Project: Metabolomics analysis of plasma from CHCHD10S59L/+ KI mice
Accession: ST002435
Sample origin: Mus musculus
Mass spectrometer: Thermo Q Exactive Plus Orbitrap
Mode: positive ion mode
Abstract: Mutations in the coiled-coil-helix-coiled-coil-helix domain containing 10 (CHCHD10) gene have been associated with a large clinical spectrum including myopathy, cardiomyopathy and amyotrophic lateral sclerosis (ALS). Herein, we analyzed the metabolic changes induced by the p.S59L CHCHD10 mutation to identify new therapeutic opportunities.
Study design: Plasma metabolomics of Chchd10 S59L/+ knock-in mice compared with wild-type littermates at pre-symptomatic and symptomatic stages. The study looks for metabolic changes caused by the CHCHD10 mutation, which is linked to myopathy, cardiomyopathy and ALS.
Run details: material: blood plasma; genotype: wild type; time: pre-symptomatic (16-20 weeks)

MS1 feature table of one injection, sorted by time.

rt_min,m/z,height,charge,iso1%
2.51,163.060,7.4e5,-,-
2.51,127.039,6.2e5,-,-
2.51,423.432,5.2e5,-,-
2.51,378.210,3.2e5,-,-
2.53,402.016,6.4e5,-,-
2.53,404.017,5.3e5,-,-
2.53,401.020,3.1e5,-,-
2.54,223.145,3.0e5,-,-
2.54,143.118,2.8e5,-,-
2.54,289.176,1.4e6,1,20
2.54,258.182,9.8e5,1,17
2.54,271.166,2.6e5,-,-
2.56,187.144,4.7e5,-,-
2.56,61.041,1.2e6,-,-
2.56,217.082,6.2e5,-,-
2.56,80.050,4.1e5,-,-
2.56,83.086,3.9e5,-,-
2.56,212.140,2.9e5,-,-
2.56,200.056,2.6e5,-,-
2.57,527.851,8.3e5,-,-
2.57,238.094,5.2e5,-,-
2.57,467.802,2.5e5,-,-
2.58,85.102,1.7e6,1,8
2.58,71.086,1.4e6,1,7
2.58,230.150,5.7e5,-,-
2.58,488.823,3.3e5,-,-
2.58,239.064,5.2e5,-,-
2.58,364.122,4.5e5,-,-
2.58,210.149,2.7e5,-,-
2.59,99.117,8.6e5,1,10
2.59,97.102,3.1e5,-,-
2.59,291.244,8.2e5,-,-
2.60,103.051,4.4e5,-,-
2.60,181.053,2.8e5,-,-
2.60,273.049,1.0e6,1,9
2.60,361.195,5.2e5,-,-
2.61,136.062,1.1e6,1,7
2.61,617.387,5.2e5,2,73
2.61,403.206,5.0e5,-,-
2.61,428.219,3.2e5,-,-
2.62,212.165,6.1e5,-,-
2.63,172.206,1.8e6,1,14
2.63,395.401,1.6e6,1,28
2.63,74.097,1.5e6,-,-
2.63,417.381,3.3e5,-,-
2.63,363.211,7.7e5,-,-
2.64,392.200,3.2e5,-,-
2.64,111.117,2.6e5,-,-
2.66,184.206,4.4e5,1,16
2.67,112.051,8.1e5,-,-
2.67,156.102,6.1e5,-,-
2.68,216.124,1.4e6,-,-
2.68,565.355,4.1e5,2,59
2.68,548.326,3.5e5,-,-
2.69,431.238,5.9e5,1,29
2.69,167.074,4.0e5,-,-
2.69,344.229,9.7e5,1,18
2.69,295.133,9.2e5,1,13
2.70,327.202,4.6e5,-,-
2.70,138.055,2.8e5,-,-
2.71,158.191,4.3e5,-,-
2.71,343.144,2.9e5,-,-
2.71,146.060,9.3e5,1,11
2.71,204.087,5.6e5,-,-
2.73,430.390,7.4e5,1,23
2.73,405.222,5.7e5,-,-
2.73,335.197,6.1e5,1,24
2.73,164.090,2.7e5,-,-
2.76,240.096,4.9e5,-,-
2.76,639.400,6.1e5,-,-
2.77,301.177,3.4e5,-,-
2.77,253.264,3.6e5,1,19
2.79,528.345,3.3e5,1,36
2.79,231.135,2.6e5,-,-
2.79,253.101,4.4e5,-,-
2.79,393.222,2.8e5,-,-
2.79,533.327,2.6e5,-,-
2.79,625.521,3.0e5,1,53
2.80,342.140,1.8e6,-,-
2.81,169.076,1.4e6,-,-
2.81,284.332,1.5e6,1,24
2.81,83.061,1.4e6,1,7
2.81,447.232,7.0e5,-,-
2.81,244.166,3.4e5,-,-
2.81,237.106,2.8e5,-,-
2.82,223.093,4.5e5,-,-
2.83,61.041,1.1e6,-,-
2.83,629.552,6.6e5,1,40
2.83,601.521,5.9e5,-,-
2.83,226.155,5.1e5,-,-
2.83,375.175,3.8e5,-,-
2.83,222.115,3.6e5,-,-
2.83,462.165,2.7e5,1,27
2.84,402.359,1.0e6,1,26
2.84,398.364,2.9e5,1,27
2.84,530.342,7.6e5,-,-
2.84,400.380,2.9e5,-,-
2.84,244.191,2.8e5,-,-
2.85,490.819,1.3e6,-,-
2.85,639.902,4.5e5,-,-
